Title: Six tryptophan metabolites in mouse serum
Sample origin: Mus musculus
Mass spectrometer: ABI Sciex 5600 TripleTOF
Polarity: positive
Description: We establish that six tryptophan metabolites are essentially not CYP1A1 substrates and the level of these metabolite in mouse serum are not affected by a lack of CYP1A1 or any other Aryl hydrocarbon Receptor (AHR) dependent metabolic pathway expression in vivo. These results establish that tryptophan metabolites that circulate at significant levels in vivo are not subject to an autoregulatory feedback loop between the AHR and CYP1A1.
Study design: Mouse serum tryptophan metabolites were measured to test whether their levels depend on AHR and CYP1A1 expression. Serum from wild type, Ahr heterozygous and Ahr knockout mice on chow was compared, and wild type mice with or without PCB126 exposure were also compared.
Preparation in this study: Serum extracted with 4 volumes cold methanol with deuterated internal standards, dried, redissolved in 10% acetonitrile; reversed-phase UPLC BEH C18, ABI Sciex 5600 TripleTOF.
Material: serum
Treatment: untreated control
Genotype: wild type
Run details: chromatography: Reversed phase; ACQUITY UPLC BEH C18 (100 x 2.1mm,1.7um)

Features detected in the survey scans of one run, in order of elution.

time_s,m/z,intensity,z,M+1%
886,501.8515,6.3e2,-,-
886,267.1587,4.9e2,-,-
889,700.4170,7.3e2,-,-
889,421.2347,6.5e2,-,-
891,453.3075,1.4e3,-,-
891,624.3875,1.1e3,-,-
891,215.1252,9.3e2,-,-
893,324.2896,1.7e3,-,-
893,605.3886,1.5e3,-,-
893,596.9094,6.9e2,-,-
893,638.4515,5.2e2,-,-
896,744.4469,9.5e2,-,-
898,349.2738,1.2e3,-,-
898,739.5421,6.9e2,-,-
898,584.4028,5.7e2,-,-
898,354.2495,4.7e2,-,-
898,118.0859,3.0e2,-,-
901,466.3307,1.8e3,-,-
901,305.1555,1.4e3,-,-
901,329.1942,1.1e3,-,-
901,287.1782,1.0e3,-,-
901,632.2656,1.0e3,-,-
901,649.4150,1.0e3,-,-
901,350.2746,9.5e2,-,-
901,690.4303,9.3e2,-,-
901,569.3905,8.7e2,-,-
901,562.8651,8.6e2,-,-
901,267.1630,7.4e2,-,-
901,100.9561,3.7e2,-,-
901,123.0973,3.5e2,-,-
903,569.3403,2.0e3,-,-
903,315.1783,2.0e3,1,28
903,876.5247,1.5e3,-,-
903,285.1323,1.4e3,-,-
903,505.3352,1.4e3,-,-
903,401.2138,1.3e3,-,-
903,578.3294,1.1e3,-,-
903,447.2930,8.5e2,-,-
903,243.1201,8.2e2,-,-
903,691.4419,7.9e2,-,-
903,184.9853,7.8e2,-,-
903,862.5106,7.7e2,-,-
903,429.2472,7.2e2,-,-
903,338.2189,7.2e2,-,-
903,574.9005,7.2e2,-,-
903,162.0762,5.9e2,-,-
903,304.1747,4.6e2,-,-
903,69.9932,4.0e2,-,-
905,654.4337,1.7e3,-,-
905,389.2525,1.7e3,-,-
905,766.5274,1.2e3,-,-
905,459.2545,1.2e3,-,-
905,441.2101,9.4e2,-,-
905,722.4660,9.4e2,-,-
905,572.4192,8.6e2,-,-
905,357.1890,7.4e2,-,-
905,502.3479,7.0e2,-,-
905,348.2063,5.7e2,-,-
905,745.4459,5.2e2,-,-
908,327.2509,1.4e3,-,-
908,350.3043,5.1e2,-,-
908,319.2224,4.8e2,-,-
908,255.1211,4.7e2,-,-
910,372.2892,7.9e2,-,-
912,678.4804,8.8e2,-,-
912,427.3241,6.6e2,-,-
912,140.0685,3.6e2,-,-
915,494.3244,1.4e3,-,-
915,385.3461,1.2e3,-,-
915,590.4266,1.2e3,1,48
915,634.4521,1.0e3,-,-
915,454.3057,1.0e3,-,-
915,383.3298,9.7e2,-,-
915,592.4350,9.2e2,-,-
915,663.4309,6.8e2,-,-
915,419.3175,4.5e2,-,-
915,563.4420,3.9e2,-,-
917,343.1738,1.2e3,-,-
917,359.2051,9.4e2,-,-
917,500.3777,8.5e2,-,-
917,495.3217,7.5e2,-,-
917,384.3385,6.7e2,-,-
920,250.1782,1.7e3,-,-
920,463.3044,1.4e3,-,-
920,305.2440,1.3e3,-,-
920,419.2772,1.1e3,-,-
920,367.3364,9.5e2,-,-
920,643.4253,8.7e2,-,-
920,417.2458,7.6e2,-,-
920,407.1708,7.4e2,-,-
920,475.2890,7.1e2,-,-
922,321.2110,1.9e3,-,-
922,460.2395,1.8e3,-,-
922,337.1811,1.7e3,-,-
922,213.1851,1.7e3,-,-
922,319.2253,1.6e3,-,-
922,297.2424,1.5e3,-,-
922,199.1698,1.5e3,-,-
922,903.5371,1.3e3,1,67
922,441.2953,1.3e3,-,-
922,286.2798,1.2e3,-,-
922,279.2314,1.2e3,-,-
922,461.2395,1.1e3,-,-
922,257.1364,1.1e3,-,-
922,846.5480,1.1e3,-,-
922,367.2164,1.0e3,-,-
922,642.3742,8.8e2,-,-
922,392.2271,8.7e2,-,-
922,336.1784,8.4e2,-,-
922,226.1807,8.2e2,-,-
922,445.2806,5.0e2,-,-
924,738.4332,2.0e3,-,-
924,362.2373,1.9e3,-,-
924,335.1261,1.9e3,-,-
924,716.4533,1.8e3,1,53
924,556.3694,1.7e3,-,-
924,281.2476,1.6e3,-,-
924,542.3212,1.6e3,-,-
924,384.2067,1.5e3,-,-
924,627.4350,1.5e3,-,-
924,299.2586,1.4e3,-,-
924,185.1539,1.3e3,-,-
924,889.5811,1.3e3,-,-
924,354.1855,1.3e3,-,-
924,876.5226,1.3e3,-,-
924,171.1380,1.2e3,-,-
924,620.4437,1.2e3,-,-
924,371.2053,1.2e3,-,-
924,351.2395,1.1e3,-,-
924,426.3088,1.1e3,-,-
924,646.4087,9.7e2,-,-
924,353.1583,9.5e2,-,-
924,157.1223,7.5e2,-,-
924,304.1807,7.3e2,-,-
924,241.2159,7.0e2,-,-
924,413.2661,6.9e2,-,-
924,181.1583,6.9e2,-,-
924,516.3512,6.2e2,-,-
924,199.0937,6.1e2,-,-
924,150.1278,6.0e2,-,-
924,441.3248,5.8e2,-,-
927,421.2521,1.4e3,-,-
927,209.1900,9.6e2,-,-
927,329.1583,8.1e2,-,-
927,470.3315,7.4e2,-,-
927,485.3486,7.1e2,-,-
929,528.3779,2.0e3,-,-
929,425.3121,1.4e3,-,-
929,685.4764,1.4e3,-,-
929,704.4513,1.4e3,-,-
929,323.2262,1.3e3,-,-
929,274.1733,1.1e3,-,-
929,784.6079,9.6e2,-,-
929,310.2243,7.0e2,-,-
931,373.2201,1.8e3,-,-
931,626.2975,1.6e3,-,-
931,512.3452,1.5e3,-,-
931,600.4353,1.3e3,-,-
931,628.4306,1.0e3,-,-
931,489.3055,9.7e2,-,-
931,393.2987,8.7e2,-,-
934,484.3507,1.8e3,-,-
934,364.2549,1.7e3,-,-
934,546.2863,1.7e3,-,-
934,401.2913,1.7e3,-,-
934,586.4172,1.6e3,-,-
934,293.1982,1.2e3,-,-
934,568.3371,1.2e3,-,-
934,251.1845,1.2e3,-,-
934,338.2199,1.2e3,-,-
934,299.2944,8.2e2,-,-
934,501.3814,6.5e2,-,-
934,184.9866,6.5e2,-,-
936,878.5429,1.9e3,-,-
936,440.3251,1.1e3,-,-
936,438.3801,8.2e2,-,-
936,427.2470,8.1e2,-,-
936,141.9581,2.9e2,-,-
939,126.9620,1.1e3,-,-
939,620.3664,8.2e2,-,-
939,266.1731,6.8e2,-,-
941,436.2552,6.3e2,-,-
941,184.0583,5.4e2,-,-
941,85.9405,5.2e2,-,-
941,255.1203,4.3e2,-,-
941,269.1360,3.7e2,-,-
941,445.2791,3.6e2,-,-
941,115.9634,3.3e2,-,-
941,480.2848,2.8e2,-,-
943,512.4166,1.3e3,-,-
943,341.2674,1.1e3,-,-
943,556.4426,6.9e2,-,-
943,387.2361,6.8e2,-,-
943,573.8629,6.7e2,-,-
943,601.4402,5.4e2,-,-
943,903.5521,5.1e2,-,-
943,311.2584,4.8e2,-,-
943,173.0786,3.6e2,-,-
943,348.2042,3.6e2,-,-
946,385.2934,1.9e3,-,-
946,508.3402,1.8e3,-,-
946,380.3375,1.6e3,-,-
946,309.1319,1.5e3,-,-
946,348.2882,1.3e3,-,-
946,363.3114,9.8e2,-,-
946,473.3453,9.8e2,-,-
946,595.3731,9.2e2,-,-
946,345.3367,7.4e2,-,-
946,392.2912,6.8e2,-,-
946,326.3057,6.0e2,-,-
946,427.3099,5.0e2,-,-
946,217.1052,4.0e2,-,-
948,253.2170,9.6e2,-,-
948,576.3408,6.4e2,-,-
953,341.3062,1.2e3,-,-
953,624.3025,8.2e2,-,-
955,637.3079,1.8e3,-,-
955,443.3388,1.5e3,-,-
955,539.3466,1.0e3,-,-
955,514.3339,1.0e3,-,-
955,821.5141,8.4e2,-,-
955,354.2493,5.5e2,-,-
958,487.2833,1.8e3,-,-
958,529.3346,1.7e3,-,-
958,309.6617,1.0e3,-,-
958,583.4040,8.8e2,-,-
960,621.2931,1.6e3,-,-
960,441.2099,1.1e3,-,-
960,368.2697,9.8e2,-,-
960,104.1061,8.6e2,-,-
960,115.9633,7.9e2,-,-
960,118.0863,4.8e2,-,-
962,489.3055,1.7e3,-,-
962,341.3526,1.6e3,-,-
962,467.3234,1.4e3,-,-
962,601.2789,1.3e3,1,56
962,718.4661,7.8e2,-,-
962,445.2743,6.7e2,-,-
962,90.5068,5.2e2,-,-
965,569.3938,1.3e3,-,-
965,309.2282,1.2e3,-,-
965,371.2062,7.1e2,-,-
965,421.2348,2.9e2,-,-
967,468.3893,1.9e3,-,-
967,424.3649,1.4e3,-,-
967,341.2672,1.2e3,-,-
967,357.1902,6.8e2,-,-
967,614.4114,4.2e2,-,-
969,341.1800,2.0e3,-,-
969,385.2945,1.7e3,-,-
969,429.3191,1.6e3,-,-
969,502.3166,1.6e3,-,-
969,325.2042,1.4e3,-,-
969,503.3203,9.5e2,-,-
969,284.2676,2.9e2,-,-
972,347.1975,2.0e3,-,-
972,383.3305,1.6e3,-,-
972,357.1518,1.3e3,-,-
972,356.1469,9.2e2,-,-
972,588.3456,8.6e2,-,-
972,348.1988,8.5e2,-,-
972,401.3428,7.9e2,-,-
972,410.2763,7.2e2,-,-
972,432.2727,5.7e2,-,-
972,236.1664,5.0e2,-,-
972,419.3157,5.0e2,-,-
972,385.3464,4.3e2,-,-
972,221.1544,3.5e2,-,-
972,448.2996,2.9e2,-,-
974,672.2965,1.3e3,-,-
974,658.4726,1.0e3,-,-
974,511.3506,1.0e3,-,-
974,365.3211,8.1e2,-,-
974,305.1575,7.8e2,-,-
974,641.2686,6.7e2,-,-
974,186.9801,6.3e2,-,-
974,392.2889,5.7e2,-,-
974,635.4832,5.2e2,-,-
974,385.2178,4.4e2,-,-
974,820.5413,3.9e2,-,-
974,123.0981,3.7e2,-,-
974,285.2797,3.3e2,-,-
974,271.1163,3.1e2,-,-
977,359.2952,1.9e3,-,-
977,390.2774,1.2e3,-,-
977,498.3299,8.7e2,-,-
977,440.2875,6.9e2,-,-
977,512.3467,6.0e2,-,-
977,480.2792,4.8e2,-,-
977,471.3405,3.9e2,-,-
979,138.9761,5.8e2,-,-
979,411.3697,5.7e2,-,-
979,374.2236,4.1e2,-,-
979,133.9293,4.0e2,-,-
979,197.0786,4.0e2,-,-
979,69.9933,3.8e2,-,-
981,300.2904,1.8e3,-,-
981,322.2710,8.7e2,-,-
981,115.0756,2.1e2,-,-
984,864.5588,6.8e2,-,-
984,888.5606,5.1e2,-,-
984,316.1839,3.2e2,-,-
986,456.2079,1.1e3,1,49
986,574.3861,9.7e2,-,-
986,413.2670,9.0e2,1,38
986,518.3209,7.2e2,-,-
986,846.5551,7.1e2,-,-
986,387.2357,7.0e2,-,-
986,274.1721,4.2e2,-,-
986,140.0678,3.5e2,-,-
986,297.2426,3.5e2,-,-
986,116.0705,3.0e2,-,-
988,624.4494,1.3e3,-,-
988,405.2978,1.1e3,-,-
988,427.3225,9.6e2,-,-
988,312.3263,9.3e2,-,-
988,454.3028,8.2e2,-,-
988,488.3112,7.3e2,-,-
988,427.8309,7.3e2,-,-
988,243.8844,6.9e2,-,-
988,184.0580,6.9e2,-,-
988,483.3553,6.3e2,-,-
988,553.3564,6.2e2,-,-
988,629.4023,6.1e2,-,-
988,513.3506,5.7e2,-,-
988,371.3162,5.7e2,-,-
988,501.3782,5.7e2,-,-
988,227.0891,5.3e2,-,-
988,440.3234,4.6e2,-,-
988,332.2115,4.6e2,-,-
988,844.5342,4.6e2,-,-
988,279.0958,4.4e2,-,-
988,300.2011,4.4e2,-,-
988,137.9639,3.5e2,-,-
991,583.4086,7.7e2,-,-
991,853.6420,5.8e2,-,-
991,496.4229,5.1e2,-,-
991,685.4721,4.9e2,-,-
991,743.5109,3.9e2,-,-
993,288.6707,4.1e2,-,-
993,476.3067,3.7e2,-,-
996,490.3257,1.3e3,-,-
996,455.3104,6.6e2,-,-
996,495.3169,4.1e2,-,-
996,141.9585,3.5e2,-,-
996,644.4581,3.3e2,-,-
996,440.2832,2.8e2,-,-
996,321.2400,2.7e2,-,-
996,183.9630,2.7e2,-,-
998,228.1961,1.2e3,-,-
998,431.3895,1.1e3,-,-
998,396.2606,8.5e2,-,-
998,403.3520,7.5e2,-,-
998,249.1841,6.3e2,-,-
998,294.2874,6.1e2,-,-
998,366.2055,4.2e2,-,-
998,304.1759,4.1e2,-,-
998,390.2555,3.7e2,-,-
998,287.1482,3.1e2,-,-
1000,291.2687,1.2e3,1,29
1000,365.1997,8.8e2,-,-
1000,381.3511,5.5e2,-,-
1000,244.1904,4.2e2,-,-
1000,625.4457,2.9e2,-,-
1003,672.4208,1.9e3,1,30
1003,469.2942,4.0e2,-,-
1005,197.1192,2.0e3,-,-
1005,413.2002,1.5e3,-,-
1005,409.2036,1.4e3,-,-
1005,450.2069,1.3e3,-,-
1005,281.2471,1.1e3,-,-
1005,206.1060,1.1e3,-,-
1005,423.2595,1.1e3,-,-
1005,265.2499,9.6e2,-,-
1005,189.1304,8.5e2,-,-
1005,393.2391,7.9e2,-,-
1005,325.1627,6.4e2,-,-
1005,382.2454,5.8e2,-,-
1005,629.4086,5.0e2,-,-
1005,433.2830,4.7e2,-,-
1005,533.3283,4.2e2,-,-
1005,369.2655,3.9e2,-,-
1005,503.3196,3.5e2,-,-
1005,704.4536,2.9e2,-,-
1005,318.1716,2.9e2,-,-
1005,870.5451,2.1e2,-,-
1005,471.3375,1.7e2,-,-
1007,343.1736,1.2e3,-,-
1007,822.5531,1.0e3,-,-
1007,608.3951,6.6e2,-,-
1007,360.2060,5.5e2,-,-
1007,605.3899,5.4e2,-,-
1007,808.5682,5.0e2,-,-
1007,526.3683,4.9e2,-,-
1007,329.1579,4.6e2,-,-
1007,280.1791,3.9e2,-,-
1007,337.1068,3.5e2,-,-
1007,297.6574,3.3e2,-,-
1007,297.2420,3.1e2,-,-
1007,311.1446,2.8e2,-,-
